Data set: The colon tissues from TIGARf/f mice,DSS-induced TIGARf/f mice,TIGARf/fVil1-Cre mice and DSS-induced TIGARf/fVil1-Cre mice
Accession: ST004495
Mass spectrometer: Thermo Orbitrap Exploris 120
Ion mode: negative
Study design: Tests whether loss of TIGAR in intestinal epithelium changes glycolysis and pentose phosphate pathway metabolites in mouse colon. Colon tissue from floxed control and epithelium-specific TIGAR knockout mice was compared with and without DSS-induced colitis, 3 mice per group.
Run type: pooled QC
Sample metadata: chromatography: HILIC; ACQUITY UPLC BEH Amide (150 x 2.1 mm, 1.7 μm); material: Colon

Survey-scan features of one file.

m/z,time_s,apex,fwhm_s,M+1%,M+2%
119.9470,4,3.5e5,2,-,-
117.9287,6,6.0e5,1,-,-
119.9470,8,3.6e5,4,-,-
119.9470,10,3.4e5,1,-,-
119.9470,13,3.5e5,6,-,-
117.9287,14,6.4e5,8,-,-
117.9287,16,6.0e5,3,-,-
117.9287,18,5.8e5,1,-,-
117.9287,19,6.5e5,2,-,-
119.9470,23,3.5e5,19,-,-
117.9287,23,6.1e5,3,-,-
117.9287,29,6.3e5,3,-,-
117.9287,32,5.8e5,2,-,-
117.9287,34,6.2e5,3,-,-
117.9287,37,6.1e5,1,-,-
152.0129,38,1.6e5,1,-,-
181.9963,38,3.0e5,1,-,-
321.0280,39,4.3e5,2,22,-
348.0381,40,1.7e5,2,-,-
119.0170,40,5.1e5,35,-,-
371.0042,40,3.6e5,2,16,-
266.0220,40,2.8e5,2,-,-
305.0332,41,6.1e5,1,17,-
387.1557,41,1.9e5,2,-,-
210.0057,42,7.7e5,1,10,-
194.0108,42,5.2e5,2,-,-
518.2559,42,2.2e5,1,32,-
190.0159,42,1.6e5,2,-,-
320.0439,42,5.9e5,1,17,-
384.1819,42,3.1e5,2,24,-
145.9996,42,3.5e5,2,-,-
142.0047,42,3.2e5,1,-,-
385.1666,42,2.9e5,1,21,-
218.0117,42,1.6e5,1,-,-
252.0163,42,1.5e5,1,-,-
179.0237,42,6.5e5,2,-,-
169.0156,42,4.3e5,2,-,-
169.9996,42,3.6e5,2,-,-
165.0203,42,2.4e5,3,-,-
270.0421,42,1.8e5,1,-,-
102.0098,42,1.8e5,3,-,-
85.0043,43,1.3e6,5,-,-
117.9287,43,5.7e5,2,-,-
157.9996,43,3.3e5,1,-,-
119.9470,43,3.3e5,7,-,-
118.0047,43,2.5e5,1,-,-
209.0235,43,2.3e5,2,-,-
222.0422,43,1.7e5,1,-,-
440.2666,43,1.5e5,1,-,-
527.2107,43,7.7e5,2,29,-
90.0098,43,1.9e5,2,-,-
383.0099,44,3.9e5,2,-,-
340.0041,44,2.4e5,2,-,-
148.9993,44,1.0e6,1,8,-
489.2593,44,7.2e5,1,28,-
393.1371,44,5.8e5,2,25,-
98.9491,44,3.7e5,1,-,-
187.0261,44,2.2e5,2,-,-
227.0034,44,1.5e5,1,-,-
105.9894,44,2.9e5,1,-,-
451.1793,44,2.1e5,2,29,-
331.9997,44,1.6e5,1,-,-
353.2116,45,1.3e6,2,28,-
79.9574,45,9.5e5,3,-,-
210.9945,45,4.6e5,3,-,-
455.0044,45,1.6e5,1,-,-
239.0674,45,2.7e5,2,-,-
112.9993,45,1.6e5,2,-,-
445.2986,46,1.4e5,1,-,-
94.0047,46,2.4e5,1,-,-
395.1007,46,2.1e5,1,-,-
659.2683,46,2.1e5,3,57,-
285.1166,46,2.1e5,1,-,-
217.9764,46,2.0e5,2,-,-
202.9656,46,9.1e5,2,-,-
123.0088,46,8.1e5,2,6,-
348.0382,46,2.9e5,2,17,-
341.1786,46,2.0e5,2,-,-
465.3401,46,1.5e5,1,-,-
489.2774,47,1.1e6,2,34,6
351.0379,47,2.8e5,2,-,-
485.2820,47,1.6e5,2,-,-
185.0105,47,3.3e5,3,-,-
525.1952,47,2.0e5,3,41,-
226.0370,47,1.7e5,1,-,-
88.9703,48,9.0e5,2,-,-
115.9812,48,3.3e5,2,-,-
93.0094,48,3.5e5,2,-,-
183.0129,48,3.1e5,2,-,-
204.9812,48,2.5e5,3,-,-
201.9816,48,1.8e5,1,-,-
234.9836,48,3.2e5,2,-,-
393.9870,48,3.7e5,1,26,-
331.1045,48,3.0e5,1,-,-
282.1347,48,2.5e5,1,-,-
211.0362,48,2.2e5,2,-,-
152.9765,48,1.6e5,2,-,-
85.0043,49,1.3e6,3,-,-
200.9863,49,3.9e5,1,-,-
229.0541,49,2.2e5,2,-,-
439.2857,49,1.8e5,4,28,-
109.0295,49,3.8e5,2,-,-
416.1535,49,2.8e5,1,-,-
479.3543,49,1.6e5,1,-,-
518.2675,49,1.5e5,1,-,-
335.0597,50,5.2e5,2,-,-
215.0020,50,4.2e5,2,-,-
351.0178,50,3.6e5,2,-,-
244.9971,50,2.2e5,2,-,-
462.2049,50,2.1e5,2,-,-
465.3403,50,2.0e5,2,27,-
230.9969,50,8.4e5,2,9,-
269.0453,50,2.3e5,2,-,-
151.0401,50,2.0e5,2,-,-
184.9843,50,1.9e5,2,-,-
534.2623,50,2.9e5,3,31,-
230.0128,50,1.8e5,1,-,-
355.1909,50,8.1e5,2,23,-
377.9921,50,3.8e5,2,20,-
295.8386,50,2.6e5,2,-,-
503.2288,50,1.9e5,1,-,-
661.4392,51,1.1e6,1,42,10
197.0204,51,7.1e5,2,-,-
377.0695,51,5.9e5,2,19,-
245.0125,51,5.2e5,2,-,-
232.9874,51,1.6e5,3,-,-
438.1014,51,1.6e5,1,-,-
365.2359,51,2.1e5,1,-,-
307.1948,51,2.7e5,2,-,-
365.0331,51,2.0e5,3,-,-
335.0232,51,2.0e5,3,-,-
93.0345,52,1.3e6,1,-,-
375.1815,52,1.3e6,1,13,-
378.1561,52,6.5e5,1,19,-
419.2083,52,2.6e5,1,-,-
457.1847,52,2.5e5,2,-,-
366.0283,52,7.4e5,2,18,-
355.1579,52,5.5e5,2,24,-
279.1635,52,9.9e5,2,-,-
257.9690,52,6.4e5,2,-,-
79.9574,52,4.9e5,1,-,-
323.1897,52,4.6e5,2,-,-
173.9907,52,3.9e5,1,-,-
485.0686,52,2.2e5,1,-,-
137.9668,52,2.1e5,1,-,-
367.2305,52,1.9e5,4,-,-
558.2600,52,9.3e5,1,31,-
637.2889,52,6.0e5,2,46,-
571.2593,52,4.3e5,1,-,-
290.1399,52,2.3e5,3,-,-
394.1513,52,2.2e5,2,-,-
839.1230,52,2.2e5,1,-,-
458.2573,52,2.0e5,2,-,-
323.1068,52,1.7e5,1,-,-
643.2370,52,1.7e5,1,-,-
281.0129,52,1.5e5,1,-,-
641.0907,53,7.0e5,2,42,-
391.1768,53,5.3e5,2,-,-
429.1534,53,4.2e5,2,-,-
854.1775,53,3.0e5,1,-,-
918.1882,53,2.7e5,1,-,-
563.2807,53,2.5e5,2,-,-
96.9605,53,2.5e5,2,-,-
457.2515,53,2.4e5,2,-,-
683.1007,53,2.3e5,2,-,-
96.9585,53,2.0e5,2,-,-
79.9561,53,1.9e5,2,-,-
212.0024,53,1.6e5,7,-,-
363.0173,53,9.5e5,2,21,-
915.5983,53,8.1e5,2,63,21
629.3107,53,5.8e5,2,-,-
550.2821,53,5.8e5,2,-,-
477.3040,53,5.0e5,1,51,-
787.1908,53,4.6e5,1,-,-
726.1525,53,4.3e5,1,-,-
851.2018,53,3.8e5,1,-,-
285.1344,53,3.4e5,2,-,-
790.1649,53,3.4e5,1,-,-
937.5780,53,2.7e5,1,56,-
511.1563,53,2.4e5,1,-,-
269.2120,53,1.9e5,2,-,-
363.1242,53,1.7e5,1,-,-
366.0988,53,1.7e5,1,-,-
435.1034,53,1.6e5,1,-,-
153.0193,53,1.1e6,1,-,-
723.1782,53,6.3e5,1,-,-
224.0216,53,5.3e5,2,-,-
677.4029,53,3.7e5,2,45,-
659.1659,54,7.3e5,2,-,-
346.1765,54,4.3e5,1,-,-
662.1407,54,3.9e5,2,-,-
611.1485,54,3.3e5,1,-,-
711.2865,54,3.2e5,1,-,-
239.8868,54,2.9e5,1,-,-
368.2221,54,2.3e5,6,-,-
178.8804,54,9.9e5,2,-,-
646.3476,54,4.8e5,1,-,-
180.8788,54,4.7e5,2,-,-
367.2154,54,4.1e5,1,-,-
461.2732,54,3.2e5,2,-,-
190.8838,54,1.6e5,2,-,-
595.1536,54,1.0e6,1,-,-
313.0785,54,9.1e5,2,24,-
580.3388,54,7.9e5,1,30,-
496.9725,54,7.8e5,1,-,-
297.0472,54,7.6e5,2,-,-
435.2028,54,5.7e5,1,-,-
678.2963,54,5.4e5,1,-,-
530.9342,54,5.2e5,1,-,-
486.9257,54,4.6e5,1,-,-
537.9026,54,4.2e5,1,-,-
512.9853,54,4.1e5,1,-,-
510.9881,54,4.0e5,1,-,-
546.9466,54,4.0e5,1,-,-
547.9254,54,3.9e5,1,-,-
548.9446,54,3.7e5,1,-,-
450.9671,54,3.6e5,1,-,-
598.1280,54,3.3e5,1,-,-
484.9287,54,3.1e5,1,-,-
488.9225,54,3.1e5,1,-,-
597.8981,54,3.1e5,1,-,-
563.9370,54,3.0e5,1,-,-
452.9641,54,3.0e5,1,-,-
515.9597,54,2.6e5,1,-,-
554.3372,54,2.6e5,1,-,-
468.9165,54,2.5e5,1,-,-
562.9596,54,2.3e5,1,-,-
508.9915,54,2.2e5,1,-,-
520.8875,54,2.2e5,1,-,-
561.9415,54,2.2e5,1,-,-
275.0232,54,2.0e5,1,-,-
565.9341,54,1.9e5,1,-,-
578.1384,54,1.9e5,1,-,-
595.9017,54,1.8e5,1,-,-
527.9784,54,1.5e5,1,-,-
407.2952,54,1.2e6,2,28,-
422.9355,54,9.9e5,1,-,-
424.9328,54,9.2e5,1,-,-
531.1410,54,9.2e5,2,24,-
456.8970,54,8.2e5,1,-,-
458.8940,54,7.8e5,1,65,-
436.9512,54,7.0e5,1,-,-
472.9096,54,7.0e5,1,50,59
470.9125,54,6.3e5,1,-,-
498.9697,54,6.2e5,1,-,-
463.0114,54,6.2e5,1,-,-
482.9571,54,6.2e5,1,-,-
535.9057,54,6.0e5,1,-,-
438.9483,54,6.0e5,1,-,-
533.9085,54,5.9e5,1,-,-
484.9540,54,5.7e5,1,-,-
475.3095,54,5.6e5,1,39,-
460.8909,54,5.5e5,1,-,-
532.9308,54,5.0e5,1,-,-
518.9150,54,4.7e5,1,-,-
426.9300,54,4.6e5,1,-,-
499.9473,54,4.6e5,1,-,-
549.9214,54,4.5e5,1,-,-
480.9604,54,4.5e5,1,-,-
516.9180,54,4.4e5,1,-,-
465.0088,54,4.3e5,1,-,-
501.9441,54,4.3e5,1,-,-
440.9464,54,4.3e5,1,-,-
420.9385,54,3.9e5,1,-,-
448.9956,54,3.8e5,1,-,-
406.9228,54,3.8e5,1,-,-
470.9374,54,3.6e5,1,-,-
434.9540,54,3.5e5,1,-,-
492.8550,54,3.5e5,1,-,-
534.9280,54,3.4e5,1,-,-
698.2866,54,3.3e5,1,-,-
486.9493,54,3.2e5,1,-,-
494.9759,54,3.2e5,1,-,-
569.8668,54,3.0e5,1,-,-
513.9634,54,2.9e5,1,-,-
454.9000,54,2.8e5,1,-,-
388.9744,54,2.7e5,1,-,-
503.9415,54,2.7e5,1,-,-
583.8831,54,2.7e5,1,-,-
462.8879,54,2.7e5,1,-,-
489.9259,54,2.6e5,1,-,-
461.0145,54,2.6e5,1,-,-
494.8516,54,2.5e5,1,-,-
504.8733,54,2.3e5,1,-,-
585.8797,54,2.0e5,1,-,-
465.9865,54,2.0e5,1,-,-
581.8863,54,2.0e5,1,-,-
497.9504,54,1.8e5,1,-,-
241.0878,55,1.2e6,1,-,-
667.3317,55,1.0e6,2,50,-
410.9169,55,9.0e5,1,-,-
408.9201,55,8.4e5,1,-,-
395.2436,55,7.4e5,3,29,-
444.8781,55,6.4e5,1,-,-
442.8809,55,5.8e5,1,-,-
396.9019,55,5.7e5,1,-,-
394.9046,55,5.3e5,1,-,-
412.9141,55,5.1e5,1,-,-
487.9290,55,4.8e5,1,-,-
519.8927,55,4.8e5,1,-,-
225.0251,55,4.8e5,4,-,-
761.4135,55,4.6e5,1,-,-
485.9313,55,4.4e5,1,-,-
521.8899,55,4.3e5,2,-,-
468.9407,55,4.2e5,1,-,-
523.8866,55,4.1e5,1,-,-
471.9155,55,3.8e5,1,-,-
430.8627,55,3.4e5,1,-,-
507.8736,55,3.3e5,1,-,-
436.9763,55,2.9e5,1,-,-
509.8710,55,2.6e5,1,-,-
555.8511,55,2.2e5,1,-,-
217.0175,55,2.0e5,1,-,-
545.2967,55,1.2e6,1,48,-
459.2780,55,8.7e5,1,-,-
577.2336,55,8.0e5,2,-,-
407.2473,55,6.6e5,1,-,-
224.0280,55,5.7e5,3,-,-
553.2426,55,5.2e5,1,-,-
203.0020,55,5.2e5,1,-,-
159.0818,55,4.8e5,3,-,-
777.4076,55,3.5e5,1,-,-
580.2627,55,3.3e5,1,-,-
428.8652,55,2.5e5,1,-,-
179.1078,55,8.2e5,2,-,-
431.2461,55,8.1e5,1,-,-
159.0851,55,6.8e5,2,-,-
233.9714,56,1.3e6,2,-,-
162.9825,56,9.9e5,1,-,-
163.1089,56,8.6e5,2,-,-
84.8090,56,7.8e5,1,-,-
343.0250,56,6.5e5,1,-,-
367.2635,56,5.9e5,1,-,-
449.2028,56,5.7e5,2,-,-
465.2290,56,4.8e5,2,-,-
411.2429,56,3.6e5,1,-,-
325.2176,56,1.2e6,2,-,-
607.2534,56,1.2e6,2,58,-
393.2491,56,8.8e5,1,-,-
110.8129,56,7.8e5,2,-,-
483.2191,56,7.7e5,2,-,-
119.9938,56,7.7e5,2,-,-
486.2525,56,7.6e5,1,-,-
543.1720,56,7.4e5,1,-,-
489.2644,56,6.6e5,1,-,-
567.2847,56,5.9e5,1,-,-
289.1812,56,4.4e5,1,-,-
559.1887,56,3.5e5,1,-,-
220.1469,56,3.5e5,2,-,-
369.2058,56,3.4e5,3,-,-
209.0852,56,2.8e5,2,-,-
168.0315,56,1.2e6,2,-,-
929.4571,56,9.2e5,1,-,-
149.0096,56,5.8e5,2,-,-
560.1878,56,4.2e5,1,-,-
231.9435,56,3.8e5,5,-,-
84.0091,56,3.5e5,2,-,-
447.0627,56,3.0e5,2,-,-
635.4788,56,1.1e6,1,35,-
401.1998,56,7.2e5,1,-,-
698.4746,56,7.2e5,1,-,-
219.1754,56,6.6e5,2,-,-
402.2316,57,1.1e6,2,-,-
297.1859,57,1.1e6,2,-,-
457.1878,57,1.0e6,1,35,-
353.2143,57,9.1e5,2,-,-
413.1578,57,8.1e5,1,-,-
495.1728,57,7.5e5,1,-,-
281.1581,57,6.6e5,1,-,-
653.4057,57,3.5e5,1,-,-
646.3473,57,3.2e5,1,-,-
786.5076,57,1.3e6,2,48,28
373.0446,57,1.2e6,1,-,-
726.3016,57,1.2e6,2,51,35
582.2413,57,1.1e6,2,53,29
519.2447,57,1.0e6,2,39,-
269.1394,57,2.7e5,1,-,-
199.1703,57,2.1e5,1,-,-
415.1950,57,1.7e5,1,-,-
283.1705,57,9.8e5,1,-,-
762.5073,57,8.8e5,2,44,-
827.1832,57,5.1e5,1,-,-
475.2617,57,4.2e5,2,-,-
162.9028,57,3.1e5,1,-,-
467.3489,57,2.8e5,10,-,-
175.0637,57,2.7e5,1,-,-
101.0608,57,2.7e5,1,-,-
232.9246,57,2.0e5,1,-,-
699.2836,57,2.0e5,1,-,-
225.9266,57,2.0e5,1,-,-
182.0095,57,1.3e6,3,-,-
469.2835,57,1.2e6,2,-,-
255.0206,57,9.9e5,2,-,-
457.2261,57,7.4e5,3,-,-
611.0957,57,7.4e5,1,-,-
167.1442,57,4.1e5,1,-,-
209.0203,57,3.2e5,1,-,-
764.5218,57,3.0e5,1,-,-
217.9604,57,2.8e5,1,-,-
212.0750,57,1.9e5,1,-,-
